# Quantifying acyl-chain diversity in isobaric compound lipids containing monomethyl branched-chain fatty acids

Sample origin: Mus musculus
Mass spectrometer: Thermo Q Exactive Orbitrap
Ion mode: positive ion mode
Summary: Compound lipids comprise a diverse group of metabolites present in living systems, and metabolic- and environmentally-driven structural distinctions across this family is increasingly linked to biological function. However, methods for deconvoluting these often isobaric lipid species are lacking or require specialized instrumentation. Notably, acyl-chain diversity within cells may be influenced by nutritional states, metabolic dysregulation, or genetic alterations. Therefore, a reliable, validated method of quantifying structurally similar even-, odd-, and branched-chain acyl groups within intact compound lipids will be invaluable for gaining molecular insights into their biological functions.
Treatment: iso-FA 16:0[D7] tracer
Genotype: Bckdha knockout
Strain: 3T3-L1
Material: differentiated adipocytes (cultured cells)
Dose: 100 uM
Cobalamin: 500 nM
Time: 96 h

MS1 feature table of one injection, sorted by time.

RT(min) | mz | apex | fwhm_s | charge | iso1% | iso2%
2.92 | 863.617 | 5.8e5 | 9 | 2 | 71 | -
2.92 | 492.363 | 5.4e5 | 15 | - | - | -
2.92 | 521.886 | 4.6e5 | 11 | - | - | -
2.92 | 550.908 | 4.3e5 | 15 | - | - | -
2.92 | 582.091 | 3.6e5 | 7 | - | - | -
2.92 | 915.153 | 3.4e5 | 9 | - | - | -
2.92 | 274.135 | 2.9e5 | 8 | - | - | -
2.95 | 616.463 | 2.7e6 | 16 | 1 | 34 | -
2.95 | 579.928 | 6.0e5 | 12 | - | - | -
2.95 | 450.357 | 3.7e5 | 23 | - | - | -
2.95 | 650.136 | 3.5e5 | 9 | - | - | -
2.95 | 547.734 | 3.2e5 | 7 | 3 | 87 | -
2.97 | 456.352 | 5.9e5 | 16 | 1 | 31 | -
2.98 | 630.460 | 1.3e6 | 12 | 2 | 58 | -
2.98 | 710.516 | 1.0e6 | 13 | 2 | 73 | -
2.98 | 654.421 | 9.2e5 | 17 | 1 | 37 | -
2.98 | 761.549 | 8.5e5 | 12 | 2 | 81 | -
2.98 | 602.449 | 7.2e5 | 11 | - | - | -
2.98 | 550.405 | 7.1e5 | 15 | - | - | -
2.98 | 337.258 | 3.6e5 | 12 | - | - | -
2.98 | 567.081 | 3.1e5 | 10 | - | - | -
2.99 | 674.507 | 1.9e6 | 14 | 1 | 37 | 10
2.99 | 274.274 | 1.6e6 | 16 | 1 | 19 | -
2.99 | 296.258 | 9.5e5 | 21 | - | - | -
2.99 | 659.482 | 8.1e5 | 15 | 2 | 81 | -
2.99 | 579.426 | 7.0e5 | 16 | - | - | -
2.99 | 354.285 | 6.2e5 | 16 | - | - | -
2.99 | 460.269 | 5.0e5 | 12 | - | - | -
2.99 | 762.555 | 4.7e5 | 6 | - | - | -
2.99 | 412.326 | 4.6e5 | 17 | - | - | -
2.99 | 499.371 | 3.9e5 | 16 | 2 | 54 | -
2.99 | 415.211 | 3.4e5 | 12 | - | - | -
2.99 | 791.072 | 3.2e5 | 13 | - | - | -
3.01 | 608.448 | 7.1e5 | 15 | 2 | 60 | -
3.01 | 528.391 | 4.8e5 | 19 | 2 | 50 | -
3.01 | 375.198 | 3.8e5 | 16 | - | - | -
3.02 | 740.038 | 4.0e5 | 13 | - | - | -
3.04 | 288.289 | 1.8e6 | 16 | 1 | 19 | -
3.04 | 437.345 | 9.0e5 | 36 | - | - | -
3.04 | 557.413 | 3.9e5 | 16 | 2 | 60 | -
3.04 | 401.124 | 2.9e5 | 10 | - | - | -
3.05 | 732.551 | 1.1e6 | 19 | - | - | -
3.05 | 688.502 | 5.1e5 | 14 | 2 | 76 | -
3.05 | 514.395 | 4.5e5 | 15 | - | - | -
3.05 | 339.154 | 3.6e5 | 12 | - | - | -
3.05 | 378.321 | 3.4e5 | 12 | - | - | -
3.05 | 586.435 | 2.9e5 | 15 | - | - | -
3.07 | 790.591 | 6.2e5 | 22 | - | - | -
3.07 | 334.295 | 5.5e5 | 13 | - | - | -
3.07 | 739.537 | 5.5e5 | 13 | - | - | -
3.07 | 701.405 | 3.1e5 | 16 | - | - | -
3.08 | 432.251 | 4.8e5 | 11 | 1 | 29 | -
3.08 | 637.469 | 4.3e5 | 16 | 2 | 66 | -
3.08 | 359.326 | 3.1e5 | 16 | - | - | -
3.08 | 387.193 | 3.1e5 | 15 | - | - | -
3.10 | 361.342 | 5.5e5 | 20 | 1 | 23 | -
3.10 | 550.269 | 5.0e5 | 16 | 1 | 28 | -
3.10 | 719.512 | 3.3e5 | 18 | - | - | -
3.12 | 449.149 | 3.4e5 | 19 | - | - | -
3.12 | 470.368 | 3.1e5 | 18 | - | - | -
3.14 | 338.266 | 7.4e5 | 16 | - | - | -
3.14 | 298.274 | 7.1e5 | 20 | 1 | 22 | -
3.14 | 452.321 | 4.6e5 | 31 | - | - | -
3.15 | 376.305 | 3.2e5 | 24 | - | - | -
3.18 | 404.337 | 4.2e5 | 22 | - | - | -
3.20 | 624.411 | 5.2e5 | 28 | - | - | -
3.21 | 361.314 | 1.9e6 | 22 | - | - | -
3.22 | 674.484 | 5.0e5 | 21 | - | - | -
3.22 | 760.585 | 4.3e5 | 5 | 1 | 51 | -
3.24 | 297.242 | 1.0e6 | 21 | - | - | -
3.24 | 316.284 | 6.4e5 | 23 | 1 | 19 | -
3.25 | 332.279 | 1.2e6 | 20 | 1 | 20 | -
3.25 | 346.295 | 7.4e5 | 19 | - | - | -
3.25 | 338.238 | 3.4e5 | 17 | - | - | -
3.26 | 374.326 | 3.4e5 | 20 | 1 | 23 | -
3.27 | 209.190 | 6.8e5 | 20 | 1 | 15 | -
3.27 | 253.216 | 6.5e5 | 22 | - | - | -
3.29 | 337.235 | 1.7e6 | 17 | - | - | -
3.32 | 293.209 | 1.5e6 | 19 | - | - | -
3.45 | 359.204 | 6.9e5 | 1 | - | - | -
3.48 | 388.212 | 3.8e5 | 22 | - | - | -
3.51 | 664.463 | 2.9e5 | 50 | - | - | -
3.55 | 359.204 | 3.4e5 | 1 | - | - | -
3.83 | 280.263 | 6.7e5 | 42 | 1 | 19 | -
3.83 | 279.093 | 5.5e5 | 1 | 1 | 20 | -
3.85 | 267.172 | 4.6e5 | 25 | - | - | -
3.90 | 316.321 | 3.5e5 | 43 | - | - | -
4.11 | 279.093 | 7.3e5 | 1 | 1 | 17 | -
4.26 | 279.093 | 6.0e5 | 1 | 1 | 16 | -
4.31 | 279.093 | 4.6e5 | 2 | - | - | -
4.50 | 494.324 | 2.4e6 | 38 | - | - | -
4.51 | 495.328 | 6.4e5 | 38 | - | - | -
4.91 | 544.340 | 4.8e5 | 43 | - | - | -
5.02 | 331.340 | 5.6e5 | 52 | - | - | -
5.05 | 330.336 | 2.4e6 | 53 | - | - | -
5.10 | 298.274 | 1.2e6 | 51 | - | - | -
5.13 | 343.332 | 1.1e6 | 35 | 1 | 22 | -
5.13 | 280.263 | 8.7e5 | 37 | - | - | -
5.62 | 530.288 | 4.2e5 | 50 | 1 | 29 | 6
6.15 | 283.224 | 2.7e6 | 38 | 1 | 16 | -
6.16 | 503.384 | 5.1e5 | 53 | 1 | 26 | 5
6.17 | 551.445 | 5.3e5 | 30 | 1 | 31 | -
6.18 | 345.195 | 1.8e6 | 36 | 1 | 18 | -
6.18 | 413.182 | 5.0e5 | 38 | 1 | 19 | -
6.18 | 605.430 | 3.6e5 | 30 | - | - | -
6.18 | 367.176 | 3.1e5 | 37 | - | - | -
6.22 | 413.266 | 8.8e5 | 46 | - | - | -
6.63 | 346.331 | 4.8e5 | 42 | - | - | -
7.13 | 522.356 | 1.2e6 | 51 | 1 | 29 | -
7.25 | 496.340 | 2.0e6 | 46 | 1 | 27 | 5
7.51 | 272.258 | 9.6e5 | 35 | - | - | -
7.62 | 220.182 | 5.1e5 | 28 | - | - | -
7.64 | 219.174 | 1.6e6 | 30 | - | - | -
7.77 | 684.369 | 7.3e5 | 68 | - | - | -
7.77 | 529.399 | 4.7e5 | 47 | 1 | 28 | -
7.77 | 639.311 | 3.1e5 | 68 | - | - | -
7.80 | 668.347 | 3.3e5 | 68 | - | - | -
7.80 | 681.342 | 6.8e5 | 66 | - | - | -
7.82 | 654.331 | 2.6e6 | 69 | 1 | 38 | -
7.82 | 696.378 | 4.9e5 | 68 | - | - | -
7.82 | 659.286 | 4.8e5 | 68 | - | - | -
8.02 | 448.363 | 8.9e5 | 43 | - | - | -
8.03 | 420.331 | 9.7e5 | 43 | 1 | 24 | -
8.51 | 638.308 | 1.3e6 | 69 | - | - | -
8.51 | 724.409 | 1.3e6 | 68 | 1 | 44 | 11
8.51 | 738.425 | 1.3e6 | 68 | 1 | 42 | 11
8.51 | 710.394 | 6.7e5 | 67 | - | - | -
8.79 | 241.179 | 1.4e6 | 34 | - | - | -
8.82 | 301.237 | 1.5e6 | 36 | 1 | 19 | -
8.82 | 388.341 | 4.9e5 | 37 | - | - | -
8.83 | 332.279 | 1.7e6 | 35 | 1 | 20 | -
8.83 | 346.294 | 1.3e6 | 35 | - | - | -
8.83 | 374.326 | 8.8e5 | 37 | - | - | -
8.90 | 347.298 | 3.2e5 | 35 | - | - | -
9.03 | 353.208 | 5.1e5 | 34 | - | - | -
9.30 | 438.297 | 5.5e5 | 39 | 1 | 24 | -
10.73 | 374.362 | 1.5e6 | 35 | 1 | 25 | -
11.23 | 354.336 | 4.1e5 | 32 | 1 | 22 | -
11.39 | 524.371 | 2.6e6 | 33 | 1 | 30 | -
11.73 | 382.440 | 8.4e5 | 27 | - | - | -
11.74 | 848.770 | 4.2e5 | 2 | 1 | 58 | -
11.74 | 822.754 | 3.8e5 | 2 | 1 | 53 | -
11.74 | 820.738 | 3.7e5 | 1 | 1 | 52 | -
11.74 | 850.785 | 3.5e5 | 2 | 1 | 55 | -
11.91 | 482.324 | 6.5e5 | 32 | - | - | -
12.19 | 848.770 | 2.9e5 | 1 | 1 | 62 | -
12.38 | 848.770 | 3.1e5 | 1 | 1 | 56 | -
12.43 | 848.769 | 3.5e5 | 1 | 1 | 61 | -
12.43 | 850.784 | 3.3e5 | 1 | 1 | 52 | 29
12.43 | 822.754 | 3.0e5 | 1 | 1 | 57 | -
12.47 | 368.425 | 6.6e5 | 34 | 1 | 30 | -
12.47 | 822.753 | 5.9e5 | 1 | 1 | 53 | -
12.47 | 848.769 | 5.9e5 | 1 | 1 | 57 | -
12.47 | 820.738 | 5.5e5 | 1 | 1 | 51 | -
12.47 | 850.784 | 5.1e5 | 1 | 1 | 53 | 30
12.47 | 836.769 | 3.1e5 | 1 | 1 | 51 | -
12.47 | 876.801 | 2.9e5 | 1 | 1 | 62 | -
12.51 | 388.342 | 3.4e5 | 24 | - | - | -
12.52 | 406.252 | 4.0e5 | 35 | - | - | -
12.68 | 343.284 | 5.0e5 | 24 | 1 | 21 | -
13.03 | 848.770 | 3.6e5 | 1 | 1 | 56 | -
13.03 | 822.753 | 3.5e5 | 1 | 1 | 56 | -
13.03 | 820.738 | 3.5e5 | 1 | 1 | 59 | -
13.03 | 850.785 | 3.5e5 | 1 | 1 | 54 | 28
13.39 | 822.753 | 1.3e6 | 1 | 1 | 53 | -
13.39 | 848.769 | 1.1e6 | 1 | 1 | 58 | -
13.39 | 820.738 | 1.0e6 | 1 | 1 | 56 | -
13.39 | 850.784 | 9.5e5 | 1 | 1 | 54 | 28
13.39 | 836.769 | 6.1e5 | 2 | 1 | 53 | -
13.39 | 876.800 | 5.3e5 | 1 | 1 | 66 | -
13.39 | 834.753 | 5.1e5 | 1 | 1 | 57 | -
13.39 | 846.753 | 5.0e5 | 2 | 1 | 63 | -
13.39 | 794.722 | 3.9e5 | 2 | - | - | -
13.39 | 862.785 | 3.8e5 | 2 | 1 | 62 | -
13.39 | 878.815 | 3.7e5 | 1 | 1 | 49 | -
13.39 | 864.800 | 3.6e5 | 2 | 1 | 56 | -
13.39 | 874.785 | 3.2e5 | 2 | 1 | 60 | -
13.39 | 466.329 | 3.1e5 | 15 | - | - | -
13.59 | 848.769 | 3.2e5 | 1 | 1 | 55 | -
13.73 | 848.770 | 4.3e5 | 1 | 1 | 68 | -
13.73 | 822.753 | 4.0e5 | 2 | 1 | 56 | -
13.73 | 850.785 | 3.9e5 | 1 | 1 | 55 | 28
13.73 | 820.738 | 3.6e5 | 1 | 1 | 62 | -
13.78 | 288.921 | 2.9e5 | 612 | - | - | -
13.79 | 236.083 | 6.6e5 | 21 | - | - | -
13.80 | 405.244 | 3.3e5 | 43 | - | - | -
13.81 | 822.754 | 3.0e5 | 2 | - | - | -
13.81 | 565.364 | 3.7e5 | 16 | - | - | -
13.88 | 848.770 | 4.7e5 | 2 | 1 | 64 | -
13.88 | 822.753 | 4.5e5 | 2 | 1 | 57 | -
13.88 | 820.738 | 4.1e5 | 2 | 1 | 52 | -
13.88 | 850.784 | 3.9e5 | 2 | 1 | 68 | -
13.88 | 876.800 | 2.9e5 | 1 | 1 | 59 | -
13.89 | 363.252 | 5.5e5 | 95 | - | - | -
13.89 | 408.310 | 3.6e5 | 71 | - | - | -
13.92 | 848.769 | 1.2e6 | 1 | 1 | 61 | -
13.92 | 822.753 | 1.2e6 | 1 | 1 | 55 | -
13.92 | 850.784 | 1.0e6 | 1 | 1 | 53 | -
13.92 | 820.738 | 1.0e6 | 1 | 1 | 62 | -
13.92 | 836.769 | 6.5e5 | 1 | 1 | 58 | -
